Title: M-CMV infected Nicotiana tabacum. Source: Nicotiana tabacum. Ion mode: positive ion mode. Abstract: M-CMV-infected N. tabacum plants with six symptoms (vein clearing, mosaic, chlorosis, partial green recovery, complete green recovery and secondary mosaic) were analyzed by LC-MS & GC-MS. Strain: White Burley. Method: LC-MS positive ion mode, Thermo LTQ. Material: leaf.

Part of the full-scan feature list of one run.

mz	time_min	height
154.8	0.02	2.6e5
136.9	0.02	2.2e5
164.9	0.02	8.5e4
154.1	0.02	8.2e4
182.9	0.02	7.6e4
184.7	0.54	3.2e5
234.1	0.54	2.2e5
236.0	0.54	1.3e5
146.1	0.55	8.2e5
180.8	0.55	4.5e5
248.1	0.55	8.0e4
138.8	0.56	3.6e6
178.9	0.56	1.6e5
236.8	0.56	1.4e5
250.0	0.56	1.2e5
167.8	0.56	1.1e5
142.9	0.56	1.0e5
152.8	0.57	7.2e5
250.7	0.57	2.6e5
262.8	0.57	1.1e5
194.1	0.57	9.9e4
122.9	0.58	4.9e6
150.9	0.58	2.0e6
136.8	0.58	1.2e6
218.8	0.58	8.9e5
234.7	0.58	7.6e5
164.8	0.58	5.1e5
152.0	0.58	4.8e5
148.9	0.58	4.5e5
156.7	0.58	3.3e5
89.1	0.58	2.9e5
119.0	0.58	2.5e5
232.8	0.58	2.4e5
184.1	0.58	2.2e5
180.2	0.58	2.1e5
248.8	0.58	1.9e5
278.5	0.58	9.1e4
140.9	0.58	7.8e4
252.7	0.58	7.4e4
216.9	0.58	7.1e4
166.7	0.58	3.4e6
120.9	0.58	7.6e5
105.0	0.58	7.0e5
194.8	0.58	3.8e5
134.9	0.58	2.0e5
156.2	0.58	1.8e5
133.0	0.58	1.7e5
246.9	0.58	8.1e4
139.9	0.58	6.9e4
459.0	0.58	6.7e4
337.0	0.62	1.2e5
488.8	0.62	7.9e4
112.0	0.62	7.5e4
420.7	0.62	7.3e4
504.7	0.62	6.9e4
84.9	0.63	6.7e4
291.0	0.63	8.4e5
206.9	0.63	8.0e5
168.8	0.63	7.2e5
542.7	0.63	4.1e5
374.7	0.63	3.6e5
458.7	0.63	3.3e5
544.8	0.63	2.2e5
460.8	0.63	1.3e5
376.8	0.63	1.3e5
710.6	0.63	9.3e4
712.5	0.63	8.1e4
628.6	0.63	8.0e4
112.9	0.64	2.0e5
281.0	0.64	1.6e5
219.2	0.64	1.5e5
282.9	0.64	1.2e5
532.7	0.64	1.1e5
114.9	0.64	1.0e5
177.1	0.64	9.7e4
448.8	0.64	8.8e4
198.9	0.64	7.8e4
367.0	0.64	7.5e4
325.3	0.64	6.8e4
170.9	0.65	5.6e5
175.1	0.65	1.0e5
104.0	0.65	2.3e6
133.0	0.65	8.2e5
134.0	0.65	3.8e5
185.1	0.65	3.4e5
225.2	0.65	2.7e5
292.9	0.66	3.3e5
90.0	0.66	8.3e4
147.1	0.66	3.4e6
120.0	0.67	8.4e5
148.0	0.68	1.7e6
84.0	0.68	1.7e5
339.2	0.68	1.3e5
307.0	0.68	9.4e4
188.0	0.68	8.4e4
205.1	0.68	8.4e5
170.0	0.68	3.9e5
202.0	0.68	1.6e5
332.1	0.68	1.5e5
357.2	0.68	1.3e5
265.1	0.68	1.1e5
350.1	0.68	8.9e4
181.0	0.68	8.2e4
187.2	0.68	7.5e4
206.1	0.68	6.6e4
163.0	0.69	5.7e5
176.1	0.69	3.2e5
194.9	0.69	1.3e5
127.1	0.69	9.2e4
132.1	0.69	7.0e4
169.1	0.70	3.1e5
177.1	0.70	7.9e4
166.1	0.70	6.6e4
144.9	0.71	2.9e5
325.1	0.71	2.5e5
309.2	0.71	1.6e5
204.2	0.71	1.3e5
85.0	0.71	8.9e4
198.1	0.71	1.7e6
118.0	0.71	5.9e5
180.1	0.71	1.6e5
242.1	0.72	2.8e5
179.3	0.72	8.9e4
137.0	0.72	3.7e5
138.0	0.72	2.9e5
191.1	0.73	3.9e5
154.0	0.73	1.5e5
160.1	0.73	9.4e4
360.2	0.73	7.4e4
374.3	0.74	1.6e5
86.0	0.74	3.1e5
231.0	0.74	2.4e5
116.0	0.75	1.7e6
417.0	0.75	9.2e4
93.0	0.75	8.8e4
193.0	0.76	5.7e5
434.1	0.76	4.8e5
98.0	0.76	2.1e5
272.1	0.77	2.9e5
226.1	0.77	2.5e5
118.0	0.78	1.6e5
286.1	0.78	8.7e5
131.1	0.79	4.1e5
224.9	0.80	6.3e4
210.1	0.80	1.4e6
175.2	0.81	3.6e5
242.1	0.81	1.2e5
174.2	0.81	1.1e5
360.1	0.82	1.9e6
255.2	0.82	1.1e6
702.0	0.82	1.5e5
335.2	0.83	9.4e4
144.1	0.84	8.5e4
179.1	0.84	8.3e4
150.1	0.84	1.4e5
168.0	0.84	6.5e4
102.0	0.85	8.7e5
84.0	0.85	5.8e5
272.2	0.86	6.5e4
172.1	0.87	1.2e5
330.2	0.87	1.7e5
161.0	0.88	2.3e5
256.1	0.88	6.9e4
152.0	0.89	1.4e6
135.0	0.89	4.1e5
322.0	0.89	1.6e5
136.0	0.90	4.0e6
330.2	0.92	1.3e5
146.0	0.93	4.6e5
244.1	0.95	1.9e5
117.9	0.95	2.3e6
515.4	0.95	4.9e5
130.1	0.97	1.6e5
256.1	0.99	4.3e5
242.1	1.00	1.4e5
132.1	1.03	3.1e5
168.0	1.04	2.7e5
279.1	1.06	1.9e5
149.1	1.07	2.7e6
170.0	1.08	4.3e6
515.4	1.08	6.6e5
338.9	1.08	1.9e5
240.2	1.08	3.8e5
102.1	1.09	2.2e5
142.1	1.10	6.9e4
153.0	1.11	2.5e7
304.1	1.11	1.1e5
306.0	1.11	6.7e4
150.1	1.13	3.9e5
124.1	1.13	7.6e4
179.1	1.14	3.9e5
240.2	1.14	2.9e5
341.3	1.15	8.2e5
515.4	1.15	3.3e5
163.1	1.16	6.9e7
324.8	1.16	1.8e6
324.1	1.16	3.8e5
361.0	1.16	9.7e4
195.2	1.16	7.9e4
323.1	1.17	6.2e4
